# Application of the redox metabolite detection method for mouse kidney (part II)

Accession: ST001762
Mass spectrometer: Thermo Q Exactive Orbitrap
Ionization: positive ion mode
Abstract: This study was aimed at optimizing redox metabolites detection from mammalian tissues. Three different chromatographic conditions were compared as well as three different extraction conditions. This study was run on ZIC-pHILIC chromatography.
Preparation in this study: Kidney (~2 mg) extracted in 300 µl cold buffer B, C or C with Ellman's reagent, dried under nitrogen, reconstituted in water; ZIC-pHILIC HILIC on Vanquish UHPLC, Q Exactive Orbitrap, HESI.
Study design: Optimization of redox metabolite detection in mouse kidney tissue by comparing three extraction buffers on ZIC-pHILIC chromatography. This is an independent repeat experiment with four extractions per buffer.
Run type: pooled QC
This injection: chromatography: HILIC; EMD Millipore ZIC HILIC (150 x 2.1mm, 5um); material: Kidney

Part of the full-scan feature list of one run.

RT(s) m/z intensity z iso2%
451 234.149 3.6e4 - -
452 198.089 4.1e5 - -
452 285.083 2.3e5 - -
452 147.044 1.1e5 - -
452 119.049 8.9e4 - -
452 152.071 5.2e4 - -
452 273.217 5.0e4 - -
452 164.128 4.7e4 - -
452 174.112 4.0e4 - -
452 394.352 3.6e4 - -
454 211.105 1.3e5 - -
454 302.160 9.6e4 - -
454 197.975 9.3e4 - -
454 156.029 8.3e4 - -
454 251.988 8.1e4 - -
454 213.123 7.4e4 - -
454 227.079 6.0e4 - -
454 230.006 5.9e4 - -
454 210.089 4.8e4 - -
454 126.091 4.5e4 - -
454 327.078 4.3e4 - -
454 191.105 3.9e4 - -
455 175.058 4.4e5 - -
455 334.186 1.8e5 - -
455 402.169 6.4e4 - -
455 121.065 4.3e4 - -
455 177.055 3.8e4 - -
455 735.573 3.7e4 - -
455 186.185 3.4e4 - -
457 269.149 2.7e5 1 -
457 214.118 1.9e5 - -
457 138.055 9.8e4 - -
457 291.118 6.3e4 - -
457 256.092 5.8e4 - -
457 420.197 4.8e4 - -
457 236.998 4.6e4 - -
458 218.113 9.0e4 - -
458 318.154 4.2e4 - -
458 174.149 3.9e4 - -
458 147.076 3.5e4 - -
458 159.157 3.4e4 - -
460 275.160 3.7e5 1 -
460 260.160 1.1e5 - -
460 218.987 5.4e4 - -
460 211.180 4.2e4 - -
461 419.990 2.7e5 - -
461 219.134 2.2e5 - -
461 122.081 2.1e5 - -
461 189.087 1.7e5 - -
461 276.144 1.5e5 - -
461 314.182 1.2e5 - -
461 441.972 8.5e4 - -
461 230.102 6.9e4 - -
461 101.107 5.4e4 - -
461 432.238 4.5e4 - -
461 331.161 4.1e4 - -
463 255.133 4.4e5 - -
463 279.101 3.5e5 1 -
463 422.028 8.0e4 - -
463 224.059 6.2e4 - -
463 243.145 5.8e4 - -
463 378.032 4.5e4 - -
463 170.964 4.4e4 - -
464 147.168 8.8e4 - -
464 226.159 4.2e4 - -
464 166.086 4.2e4 - -
464 200.176 3.6e4 - -
465 209.003 4.2e5 - -
465 132.102 2.5e5 - -
465 421.084 1.6e5 - -
465 231.170 1.1e5 - -
465 118.123 9.6e4 - -
465 246.108 5.0e4 - -
465 278.269 4.8e4 - -
467 224.977 9.7e4 - -
467 262.128 8.7e4 - -
467 395.017 6.9e4 - -
467 222.112 6.2e4 - -
468 229.154 4.4e5 1 -
468 144.065 2.1e5 - -
468 242.066 9.7e4 - -
468 260.149 9.1e4 - -
468 147.084 7.8e4 - -
470 190.143 9.5e4 - -
470 200.184 7.9e4 - -
470 266.961 7.8e4 - -
470 252.053 7.3e4 - -
470 198.112 5.8e4 - -
470 420.994 5.4e4 - -
470 207.097 4.4e4 - -
470 265.179 4.4e4 - -
471 173.092 1.9e5 - -
471 201.123 9.6e4 - -
471 393.094 9.2e4 - -
471 408.273 8.4e4 - -
471 117.102 6.6e4 - -
471 123.117 6.5e4 - -
473 237.108 3.0e5 - -
473 203.066 2.4e5 - -
473 220.081 2.1e5 - -
473 89.035 1.8e5 - -
473 242.113 9.8e4 - -
473 538.163 8.7e4 - -
474 147.022 4.6e5 - -
474 248.124 3.3e5 - -
474 260.074 2.2e5 - -
474 249.108 1.9e5 - -
474 288.143 1.2e5 - -
474 225.048 1.1e5 - -
474 82.014 6.6e4 - -
474 80.948 5.8e4 - -
476 162.125 3.9e5 - -
476 103.039 8.5e4 - -
476 243.108 7.1e4 - -
476 737.986 7.0e4 - -
476 125.096 6.2e4 - -
476 91.769 5.9e4 - -
477 810.131 2.6e5 1 -
477 244.129 2.0e5 - -
477 160.139 1.9e5 - -
477 155.107 1.3e5 - -
477 85.028 1.2e5 - -
479 289.139 3.2e5 - -
479 161.140 1.2e5 - -
479 418.156 1.2e5 - -
479 162.395 1.1e5 - -
479 694.023 9.9e4 - -
479 180.110 8.5e4 - -
480 702.949 2.9e5 - -
480 102.091 2.1e5 - -
480 330.008 1.5e5 - -
480 334.139 1.4e5 - -
480 314.171 1.4e5 - -
480 183.162 1.1e5 - -
480 161.832 1.1e5 - -
480 272.999 1.1e5 - -
480 384.951 1.0e5 - -
480 376.196 1.0e5 - -
480 334.197 9.5e4 - -
480 447.050 9.2e4 - -
480 233.174 5.5e4 - -
482 144.102 4.5e5 - -
482 198.089 3.5e5 - -
482 246.144 3.4e5 - -
482 259.129 2.1e5 - -
482 378.943 2.0e5 - -
482 364.063 1.8e5 - -
482 413.982 1.4e5 - -
482 178.107 1.2e5 - -
482 369.428 1.1e5 - -
482 252.997 1.0e5 - -
482 148.097 8.1e4 - -
482 282.221 7.6e4 - -
482 231.134 7.1e4 - -
482 270.217 7.1e4 - -
483 680.967 3.5e5 1 25
483 356.961 3.0e5 - -
483 100.112 2.3e5 - -
483 332.170 2.0e5 - -
483 161.130 1.7e5 - -
483 229.957 1.6e5 - -
483 407.110 1.6e5 - -
483 303.118 1.2e5 - -
483 230.027 1.1e5 - -
483 263.000 1.1e5 - -
483 520.988 1.0e5 - -
483 285.200 7.9e4 - -
483 116.053 7.9e4 - -
483 415.951 7.6e4 - -
483 127.075 5.9e4 - -
485 365.143 3.1e5 1 -
485 370.172 2.7e5 - -
485 112.076 9.7e4 - -
485 208.045 6.9e4 - -
485 120.011 6.9e4 - -
485 232.169 6.7e4 - -
485 172.097 6.7e4 - -
485 364.964 6.7e4 - -
485 189.123 6.7e4 - -
485 100.039 5.3e4 - -
486 197.089 3.0e5 - -
486 381.117 8.0e4 - -
486 357.283 7.0e4 - -
486 202.035 5.5e4 - -
486 326.146 3.8e4 - -
488 274.187 2.9e5 - -
488 269.039 2.7e5 - -
488 181.008 2.4e5 - -
488 314.207 1.7e5 - -
488 397.979 1.5e5 - -
488 213.063 1.3e5 - -
488 203.102 1.2e5 - -
488 344.090 9.8e4 - -
488 363.972 9.7e4 - -
488 277.175 9.6e4 - -
488 141.091 8.8e4 - -
488 565.999 8.1e4 - -
488 252.053 7.4e4 - -
488 302.087 6.7e4 - -
488 169.122 6.5e4 - -
488 248.132 6.5e4 - -
488 408.272 6.3e4 - -
488 532.384 5.9e4 - -
488 192.168 5.8e4 - -
488 230.095 5.5e4 - -
488 573.491 5.5e4 - -
488 175.119 4.3e4 - -
489 162.076 1.6e5 - -
489 388.153 1.1e5 - -
489 156.102 7.8e4 - -
489 276.155 7.0e4 - -
489 359.204 6.8e4 - -
489 460.048 6.6e4 - -
489 250.188 5.1e4 - -
489 127.112 3.4e4 - -
491 334.186 3.2e5 - -
491 203.139 2.8e5 - -
491 521.013 1.3e5 - -
491 246.181 1.1e5 - -
491 284.124 8.8e4 - -
491 318.166 8.8e4 - -
491 350.138 8.7e4 - -
491 127.050 8.1e4 - -
491 130.086 7.0e4 - -
491 117.102 5.9e4 - -
491 191.066 5.1e4 - -
491 142.123 5.1e4 - -
491 212.164 5.1e4 - -
491 173.165 4.2e4 - -
491 126.066 4.1e4 - -
491 806.568 4.0e4 - -
492 227.114 2.9e5 - -
492 275.123 1.2e5 - -
492 245.113 1.2e5 - -
492 209.077 1.1e5 - -
492 260.124 6.9e4 - -
492 168.077 6.4e4 - -
492 396.121 6.0e4 - -
492 105.074 5.4e4 - -
492 236.113 4.9e4 - -
492 386.167 4.8e4 - -
492 132.077 4.5e4 - -
492 327.166 4.1e4 - -
492 148.025 3.9e4 - -
492 354.285 3.8e4 - -
492 230.175 3.7e4 - -
494 596.077 2.5e5 1 -
494 340.267 8.0e4 - -
494 387.019 6.0e4 - -
494 234.185 4.9e4 - -
494 265.179 4.6e4 - -
494 325.016 4.4e4 - -
494 139.075 3.9e4 - -
495 146.980 4.3e5 - -
495 343.107 1.0e5 - -
495 205.057 8.0e4 - -
495 618.059 7.0e4 - -
495 361.171 6.3e4 - -
495 336.164 5.6e4 - -
495 575.994 4.3e4 - -
495 170.117 4.2e4 - -
497 309.042 3.3e5 - -
497 203.015 7.9e4 - -
497 273.253 7.4e4 - -
497 294.227 5.7e4 - -
497 74.099 4.7e4 - -
497 270.119 4.5e4 - -
497 233.174 4.4e4 - -
497 123.117 4.3e4 - -
497 327.078 3.6e4 - -
497 199.123 3.5e4 - -
498 236.014 3.1e5 - -
498 374.138 1.9e5 - -
498 249.095 6.2e4 - -
498 253.179 4.0e4 - -
498 620.436 3.8e4 - -
498 222.998 3.7e4 - -
500 201.016 1.4e5 - -
500 205.060 1.3e5 - -
500 332.117 1.3e5 - -
500 277.089 1.2e5 - -
500 308.045 8.7e4 - -
500 147.065 6.9e4 - -
500 74.098 6.6e4 - -
500 228.053 6.2e4 - -
500 200.113 5.7e4 - -
500 331.023 5.2e4 - -
500 188.129 4.6e4 - -
501 291.155 1.6e5 - -
501 251.988 4.6e4 - -
501 256.263 4.3e4 - -
501 229.199 4.0e4 - -
501 183.138 4.0e4 - -
501 312.116 3.8e4 - -
503 387.147 2.8e5 - -
503 406.132 2.0e5 1 -
503 228.144 1.5e5 - -
503 304.086 1.5e5 - -
503 123.040 1.5e5 - -
503 100.076 1.5e5 - -
503 129.055 9.5e4 - -
503 165.076 9.3e4 - -
503 287.060 6.4e4 - -
503 87.044 6.3e4 - -
503 261.025 5.7e4 - -
503 396.916 4.1e4 - -
504 290.134 1.7e5 - -
504 322.106 1.3e5 - -
504 227.050 8.8e4 - -
504 384.150 6.3e4 - -
504 617.179 4.2e4 - -
504 288.195 3.9e4 - -
504 303.090 3.9e4 - -
504 117.066 3.9e4 - -
504 422.106 3.5e4 - -
504 100.024 3.4e4 - -
506 378.150 7.8e4 - -
506 243.145 6.4e4 - -
506 156.029 6.0e4 - -
506 192.087 4.6e4 - -
506 177.148 4.1e4 - -
507 144.927 1.2e5 - -
507 205.078 1.0e5 - -
507 162.929 8.1e4 - -
507 371.315 6.6e4 - -
507 389.239 6.2e4 - -
507 308.121 5.3e4 - -
507 611.184 5.0e4 - -
507 89.060 4.7e4 - -
507 400.133 3.5e4 - -
509 128.953 4.3e5 - -
509 322.910 5.9e4 - -
509 255.008 5.0e4 - -
509 168.946 5.0e4 - -
509 274.092 4.6e4 - -
509 153.127 4.3e4 - -
509 226.159 3.8e4 - -
510 263.111 1.4e5 - -
510 212.103 6.4e4 - -
510 234.917 5.9e4 - -
510 121.966 5.6e4 - -
510 145.985 5.1e4 - -
510 202.921 4.6e4 - -
510 454.192 4.6e4 - -
510 217.191 4.4e4 - -
510 242.126 4.1e4 - -
510 361.366 3.9e4 - -
512 233.063 1.7e5 - -
512 244.129 9.3e4 - -
512 361.208 7.0e4 - -
512 203.066 5.1e4 - -
512 117.959 4.6e4 - -
512 888.649 4.4e4 - -
512 435.300 3.9e4 - -
512 118.068 3.8e4 - -
512 229.216 3.4e4 - -
513 176.128 4.6e5 - -
513 174.087 4.2e5 - -
513 89.107 2.4e5 - -
513 299.135 7.0e4 - -
513 415.042 6.6e4 - -
513 457.158 5.3e4 - -
515 141.999 3.5e5 - -
515 187.108 1.4e5 - -
515 370.172 8.7e4 - -
515 940.066 4.8e4 - -
515 185.589 4.8e4 - -
515 289.175 3.8e4 - -
515 144.066 3.5e4 - -
516 205.118 4.4e5 1 -
516 263.073 3.9e5 1 -
516 310.113 1.4e5 - -
516 185.963 1.2e5 - -
516 202.068 1.1e5 - -
516 316.188 7.1e4 - -
516 320.170 7.0e4 - -
516 499.205 4.5e4 - -
516 203.042 4.3e4 - -
518 227.100 1.5e5 - -
518 230.006 1.3e5 - -
518 394.096 7.8e4 - -
518 275.160 7.7e4 - -
518 142.047 7.1e4 - -
518 177.069 5.2e4 - -
518 230.990 4.6e4 - -
519 219.097 3.1e5 - -
519 397.131 2.3e5 - -
519 213.084 1.9e5 - -
519 244.079 1.5e5 - -
519 247.140 1.3e5 - -
519 148.060 1.3e5 - -
519 123.988 1.1e5 - -
519 226.128 9.5e4 - -
519 332.095 8.1e4 - -
519 241.029 7.5e4 - -
519 199.101 7.5e4 - -
519 414.140 6.6e4 - -
519 247.166 5.5e4 - -
519 178.071 5.5e4 - -
519 193.082 5.4e4 - -
